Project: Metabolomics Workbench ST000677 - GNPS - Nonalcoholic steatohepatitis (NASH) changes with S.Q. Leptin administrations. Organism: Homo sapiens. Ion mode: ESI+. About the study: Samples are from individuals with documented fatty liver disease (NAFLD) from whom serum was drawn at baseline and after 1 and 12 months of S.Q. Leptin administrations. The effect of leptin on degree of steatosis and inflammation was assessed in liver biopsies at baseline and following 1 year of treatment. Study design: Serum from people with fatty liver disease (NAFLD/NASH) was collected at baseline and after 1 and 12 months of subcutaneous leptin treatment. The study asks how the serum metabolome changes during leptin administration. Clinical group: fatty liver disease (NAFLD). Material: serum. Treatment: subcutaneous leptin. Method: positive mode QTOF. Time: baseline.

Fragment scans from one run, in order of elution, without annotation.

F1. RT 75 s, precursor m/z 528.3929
59.050=3 145.096=3 159.138=5 203.165=4 279.227=6 295.223=4 349.312=4 351.274=3 385.267=2 387.278=10 405.369=3 433.366=4 439.357=3 457.361=10 475.378=20 493.388=34 510.285=4 511.238=3 511.392=39 519.882=17 520.377=3 528.393=100

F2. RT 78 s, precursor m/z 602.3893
184.072=11 526.326=5 544.338=100 602.385=23

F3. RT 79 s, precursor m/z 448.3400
223.053=6 271.205=3 279.115=3 319.048=5 335.179=4 375.109=15 431.171=100 448.339=85

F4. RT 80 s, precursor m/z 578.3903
104.107=2 184.072=11 502.326=6 520.338=100 578.391=16

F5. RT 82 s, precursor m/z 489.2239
59.063=22 105.071=1 119.085=5 120.089=3 133.063=2 135.079=2 136.085=1 209.110=1 249.110=2 250.112=2 281.136=1 409.374=1 415.211=3 416.214=8 418.368=2 426.236=1 431.177=2 436.392=1 454.371=1 471.344=2 472.275=12 489.226=100

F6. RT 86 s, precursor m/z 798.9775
103.075=1 104.107=3 147.099=1 159.139=3 173.158=2 175.132=1 191.133=2 483.252=1 502.323=3 518.323=5 520.335=2 520.369=3 539.316=7 539.802=2 542.315=5 543.320=6 544.331=2 558.285=4 558.318=3 559.286=4 689.472=1 798.976=100

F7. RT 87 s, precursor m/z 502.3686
62.063=4 88.112=3 119.086=3 133.100=2 189.163=3 198.052=2 203.181=5 216.063=4 269.225=6 287.233=7 313.273=3 330.279=13 359.209=6 361.273=100 441.236=4 443.271=7 459.242=5 484.278=74 485.290=6 485.348=16

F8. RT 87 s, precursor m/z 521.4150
86.097=4 104.107=25 105.111=7 125.000=6 184.073=100 185.076=30 258.111=2 338.277=5 444.257=3 503.331=62 503.410=4 519.684=6

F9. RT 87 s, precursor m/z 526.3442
59.063=1 104.109=3 161.018=2 249.184=2 279.231=1 337.273=2 343.279=2 354.277=2 385.273=13 423.247=3 425.152=3 449.256=1 467.273=29 473.354=2 483.236=1 491.371=6 508.279=10 509.376=3 509.397=1 509.417=1 524.692=1 526.344=100

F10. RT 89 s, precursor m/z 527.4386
59.063=18 104.112=1 219.181=1 385.273=1 386.270=1 443.170=1 467.265=1 468.283=3 474.361=2 474.385=1 478.275=1 486.291=1 491.285=1 491.324=1 492.374=3 502.335=1 509.419=2 510.279=1 510.316=1 510.383=1 510.412=1 527.436=100

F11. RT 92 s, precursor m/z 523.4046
59.063=10 104.110=4 124.999=4 184.073=100 185.076=30 186.079=4 347.290=5 377.353=2 393.370=2 436.185=2 446.262=3 469.397=7 478.216=5 478.324=4 479.325=4 487.415=8 505.338=15 505.419=17 506.396=3 521.690=3

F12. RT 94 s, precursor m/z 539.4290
221.151=2 223.168=3 263.237=3 343.265=4 359.300=2 375.357=5 379.291=6 391.353=18 392.356=2 393.382=3 405.367=5 457.414=3 467.389=10 485.393=9 486.383=2 486.405=3 503.406=39 504.412=19 521.417=100 522.419=19 539.430=47

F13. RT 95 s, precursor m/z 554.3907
104.107=2 184.072=14 478.328=8 496.338=100 554.391=14

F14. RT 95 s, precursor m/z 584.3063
104.105=3 184.070=1 297.124=1 298.128=1 391.338=1 421.226=3 479.323=1 496.339=7 497.342=19 502.351=1 524.337=3 525.201=1 525.236=14 525.305=1 531.434=2 549.430=2 549.454=2 549.474=1 566.395=1 567.464=2 582.449=1 584.308=100

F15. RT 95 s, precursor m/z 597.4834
59.062=10 104.107=3 184.075=7 219.172=4 317.117=7 319.109=3 319.214=3 334.165=4 414.249=2 422.300=2 478.297=3 478.321=2 478.342=4 496.334=100 497.341=13 518.324=6 535.286=8 535.310=3 537.282=3 562.458=3 580.510=2

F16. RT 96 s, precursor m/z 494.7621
147.023=13 184.068=15 184.081=18 201.166=8 228.999=26 229.012=35 435.156=54 435.171=56 441.376=17 459.321=8 459.360=8 459.383=42 476.305=12 476.375=100 477.185=12 477.205=22 477.229=33 477.317=48 477.364=18 477.393=30 478.214=8 478.232=16

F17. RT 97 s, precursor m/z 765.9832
459.245=19 518.320=100 519.318=3 765.987=28

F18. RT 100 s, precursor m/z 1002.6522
496.337=8 518.320=7 534.294=4 991.668=33 992.652=1 992.685=1 1002.651=100

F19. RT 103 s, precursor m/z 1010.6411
459.244=1 496.333=3 497.341=1 518.321=30 519.322=3 520.327=2 534.289=2 544.335=10 546.346=1 762.979=2 763.489=1 776.495=1 991.650=1 1010.652=100

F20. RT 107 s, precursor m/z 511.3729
125.000=2 184.073=100 185.077=26 451.163=3 458.373=2 476.379=4 493.347=8 494.390=4

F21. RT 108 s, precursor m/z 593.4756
277.215=9 278.217=5 279.229=19 280.233=15 293.247=3 391.363=4 401.332=3 403.360=4 435.349=6 445.358=4 461.358=4 464.384=3 521.433=4 533.340=6 539.445=4 540.445=4 557.450=31 558.457=47 575.465=61 576.451=3 576.473=6 593.473=100

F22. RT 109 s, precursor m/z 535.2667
59.063=32 86.095=7 104.105=6 119.085=20 120.089=7 255.150=19 255.168=7 264.134=12 283.190=7 339.260=7 435.167=5 475.213=14 475.368=8 476.226=21 476.243=14 491.212=6 499.376=14 500.378=9 517.397=20 518.258=100 518.378=10 518.413=9

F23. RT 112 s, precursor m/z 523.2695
59.063=2 86.097=3 104.108=23 105.111=6 125.000=5 166.062=2 184.074=100 185.076=28 258.111=3 340.292=7 446.275=3 504.343=3 505.347=60 521.691=3

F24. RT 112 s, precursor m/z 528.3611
86.096=1 104.110=3 161.018=2 219.052=2 250.173=1 279.230=1 328.207=1 339.287=3 339.303=1 387.286=2 419.191=1 425.247=2 425.274=2 469.287=30 475.396=1 478.332=2 487.204=14 493.386=3 504.353=1 510.299=1 511.399=5 528.358=100

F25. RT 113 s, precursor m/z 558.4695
109.101=2 127.112=4 161.135=3 165.127=2 189.163=7 207.174=8 225.185=6 243.196=3 245.225=10 253.251=3 261.205=5 263.236=21 281.246=100 299.256=27 317.268=67 417.297=3 459.422=2 469.399=5 505.425=24 523.433=57 541.443=44 558.466=61

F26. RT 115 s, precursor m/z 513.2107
457.150=100 513.210=39

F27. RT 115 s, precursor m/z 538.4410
184.077=5 259.013=17 391.352=8 393.303=5 405.367=7 407.308=4 441.171=6 457.399=4 465.182=17 467.381=20 473.261=4 478.185=5 480.343=100 485.266=6 485.400=26 497.178=6 503.408=81 520.404=5 521.193=8 521.235=8 521.419=91 532.338=11

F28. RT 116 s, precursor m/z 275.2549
59.067=15 71.095=16 89.066=18 107.070=20 113.953=57 131.950=39 154.976=100 174.136=6 215.040=7 222.906=36 227.188=37 256.959=39 258.073=8 258.260=31

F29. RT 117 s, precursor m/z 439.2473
107.085=3 133.065=4 133.102=2 135.079=5 159.114=2 207.100=3 263.121=2 267.287=2 305.172=4 319.191=100 320.196=4 337.209=3 379.219=16 386.305=3 404.324=2 421.286=2 422.348=5 439.247=73

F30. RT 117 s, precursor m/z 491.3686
117.010=4 147.020=4 165.031=8 183.041=15 229.002=42 379.103=9 435.168=100 491.368=16

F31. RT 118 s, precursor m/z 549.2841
59.063=90 104.107=15 105.111=6 119.087=20 120.090=7 133.063=5 184.072=27 185.074=7 229.000=8 398.199=5 435.166=26 489.242=14 490.241=42 531.360=20 531.441=6 532.276=100 547.539=8

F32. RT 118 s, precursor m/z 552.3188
59.063=49 88.114=59 119.082=24 135.084=21 223.164=26 237.161=35 471.411=25 491.279=31 492.139=28 493.228=26 499.394=26 509.250=36 509.261=41 509.292=21 516.442=16 517.390=21 517.420=29 517.437=31 517.447=21 535.291=75 535.363=27 535.410=100

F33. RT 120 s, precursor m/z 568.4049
104.108=2 184.072=10 492.342=7 510.353=100 568.406=17

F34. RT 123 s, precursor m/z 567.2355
59.063=12 319.194=2 373.313=1 466.166=1 507.273=2 507.337=1 508.234=1 508.365=1 509.371=2 509.396=1 523.218=1 526.239=3 531.435=5 532.428=1 532.449=2 549.416=1 549.436=1 549.474=1 550.284=3 550.440=1 550.488=1 567.236=100

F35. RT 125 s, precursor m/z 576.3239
88.113=10 119.086=19 133.065=4 235.149=1 263.126=9 307.119=2 397.202=8 411.176=4 531.273=49 576.326=100

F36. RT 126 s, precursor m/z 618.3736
88.113=29 119.085=1 531.272=3 616.403=1 618.375=100

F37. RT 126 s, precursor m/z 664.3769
105.070=5 116.107=2 219.173=2 259.173=2 265.106=4 295.111=4 351.178=4 399.187=3 407.247=4 517.208=3 517.235=3 517.250=2 527.298=5 531.283=6 535.228=16 573.276=3 573.294=2 591.297=4 647.222=3 647.357=92 664.380=100

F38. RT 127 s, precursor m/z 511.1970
86.097=2 104.108=19 105.111=5 124.999=4 184.073=80 185.075=21 328.292=4 434.271=2 455.132=32 492.344=3 493.343=38 511.196=100

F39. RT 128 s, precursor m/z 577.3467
88.113=16 89.116=4 119.086=29 120.089=9 133.065=5 134.067=2 263.128=9 264.129=6 307.120=3 397.195=4 398.203=10 412.182=6 531.269=6 532.275=100 559.469=8

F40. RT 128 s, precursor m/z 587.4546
264.233=26 279.223=22 281.247=44 282.245=52 282.258=22 299.260=44 317.262=52 318.273=67 471.082=46 511.184=24 515.456=24 516.448=97 527.193=24 530.269=31 531.129=68 534.447=49 534.477=31 543.204=19 552.451=31 552.503=25 570.456=25 570.486=100

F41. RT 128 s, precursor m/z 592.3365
59.063=4 60.067=1 119.087=1 277.215=4 279.227=4 279.241=1 339.250=2 340.248=2 425.337=1 447.339=1 461.361=3 495.067=1 532.163=1 532.325=3 533.267=2 533.285=1 539.441=4 555.677=1 557.451=22 574.446=3 575.460=14 592.337=100

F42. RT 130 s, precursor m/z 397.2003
85.031=2 105.071=2 107.084=2 119.022=2 119.085=67 129.058=2 133.066=5 135.079=5 145.099=3 159.116=1 197.131=4 207.108=2 231.074=3 263.127=21 295.195=7 296.200=18 356.212=3 380.326=2 397.197=100

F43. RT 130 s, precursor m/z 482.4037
89.060=6 133.086=10 177.112=5 195.125=1 239.149=1 283.049=1 283.174=47 299.075=1 465.374=32 482.402=100

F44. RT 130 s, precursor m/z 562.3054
74.098=15 119.088=15 133.062=14 162.953=16 243.020=7 244.997=7 263.133=7 397.214=7 433.168=7 452.162=14 502.259=10 502.289=15 503.234=17 503.257=93 509.395=30 527.380=10 527.403=14 531.274=100 544.407=8 545.316=8 545.418=70 545.439=24

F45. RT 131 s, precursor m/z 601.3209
71.062=13 345.205=3 519.324=1 533.275=2 541.130=1 541.330=1 560.335=1 565.376=1 582.475=1 583.378=3 583.430=1 583.483=2 601.321=100

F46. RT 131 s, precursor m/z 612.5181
185.115=2 279.230=11 297.238=3 315.253=3 375.362=4 391.355=11 405.370=8 421.369=3 435.343=12 463.377=2 541.453=5 552.433=3 559.466=48 577.478=100 595.489=71 612.511=29

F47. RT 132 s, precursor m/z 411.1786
105.068=2 113.955=2 133.065=37 135.078=3 243.099=2 277.102=2 295.188=4 296.180=3 308.152=6 310.169=100 351.201=29 351.244=5 370.193=8 370.211=4 375.325=2 393.270=3 394.303=3 411.178=73

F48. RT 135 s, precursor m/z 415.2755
119.086=7 295.195=100 313.205=6 355.217=22 355.251=5 415.280=41

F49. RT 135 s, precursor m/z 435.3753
59.063=20 117.011=4 147.020=3 165.029=2 165.046=2 183.044=3 195.138=3 229.006=13 265.217=3 295.192=3 377.179=3 377.197=6 377.271=2 379.097=4 389.336=5 399.311=3 399.331=4 417.155=3 417.331=9 417.364=3 418.214=2 435.376=100

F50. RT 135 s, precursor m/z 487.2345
133.038=1 151.055=3 217.100=7 219.048=1 235.110=17 245.156=1 263.132=1 263.155=2 281.069=13 341.310=2 353.126=1 427.204=2 427.237=1 430.083=1 431.174=2 434.373=2 444.251=1 451.393=1 469.204=2 469.391=1 470.372=3 487.234=100

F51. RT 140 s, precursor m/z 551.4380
59.063=9 119.086=20 120.090=7 133.065=4 184.074=8 237.164=10 238.170=8 279.129=4 295.194=11 298.139=4 309.129=5 310.141=4 400.201=5 414.192=5 515.450=3 516.320=3 533.296=4 533.388=3 533.445=14 533.471=4 534.286=97 551.437=100

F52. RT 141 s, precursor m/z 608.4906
104.106=4 184.072=8 277.218=13 279.230=28 293.212=7 313.150=7 385.329=6 389.334=6 419.354=15 445.343=5 467.362=6 489.286=9 527.438=5 537.458=4 545.450=10 546.365=4 548.366=6 555.433=23 555.456=5 573.449=100 591.367=7 591.459=78

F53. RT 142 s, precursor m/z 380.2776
60.082=2 101.106=2 102.129=100 149.022=5 251.049=5 279.164=3 279.187=2 321.211=25 339.173=7 363.293=12 380.282=14

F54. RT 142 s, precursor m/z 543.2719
59.063=18 104.106=39 240.097=13 301.213=13 316.944=14 321.231=12 329.208=22 330.205=14 341.307=28 395.177=14 459.200=16 459.236=14 472.416=35 484.245=9 490.433=24 506.301=16 506.351=44 513.794=23 513.819=9 526.431=11 541.602=9 543.269=100

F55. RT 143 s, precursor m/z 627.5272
59.062=32 97.075=7 97.081=11 104.107=100 219.171=8 301.130=14 301.144=9 349.237=13 349.285=7 525.363=37 526.360=43 526.399=8 545.376=13 567.335=23 574.472=26 586.382=39 592.457=32 610.266=13 610.479=13

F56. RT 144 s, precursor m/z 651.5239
59.063=8 184.073=13 185.078=3 261.115=1 497.339=1 524.369=1 546.347=1 569.219=1 591.316=2 593.467=1 634.358=2 649.360=1 651.528=100

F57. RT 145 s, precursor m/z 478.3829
88.113=58 167.995=2 281.045=2 283.124=2 311.287=3 415.360=2 418.185=3 418.196=4 418.205=2 425.354=2 442.361=7 443.251=4 443.336=9 443.372=3 450.208=5 460.182=7 460.200=7 460.390=2 461.284=5 461.350=8 461.372=5 478.386=100

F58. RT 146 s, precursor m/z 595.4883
277.212=3 279.234=8 280.240=3 315.249=3 316.197=4 317.111=4 375.355=4 391.357=10 405.367=11 421.362=3 435.350=12 449.358=5 523.440=3 541.468=4 542.456=3 542.477=3 559.470=44 560.471=29 577.472=100 578.475=10 578.500=6 595.488=65

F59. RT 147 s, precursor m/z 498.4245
89.060=4 90.065=1 133.084=4 134.088=2 135.090=1 178.120=1 179.123=1 184.072=2 186.069=1 240.151=1 283.173=10 284.178=15 285.180=16 372.972=1 438.267=1 444.391=1 445.418=1 462.412=1 463.380=1 463.411=1 481.397=16 498.421=100

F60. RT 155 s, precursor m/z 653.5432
59.063=8 525.180=5 581.242=24 637.303=73 653.542=100

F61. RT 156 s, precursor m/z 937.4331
301.140=34 659.284=83 937.435=100

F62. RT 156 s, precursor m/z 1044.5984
391.284=7 391.341=2 408.365=4 581.241=7 637.303=100 654.329=50 1044.602=31

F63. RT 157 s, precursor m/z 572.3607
104.110=3 125.131=1 146.984=3 177.093=1 182.194=1 322.249=1 367.316=1 414.275=1 512.294=1 513.273=9 513.298=25 513.329=3 519.459=2 519.485=2 531.218=1 536.466=1 537.403=2 537.433=2 554.431=4 570.514=1 572.368=100
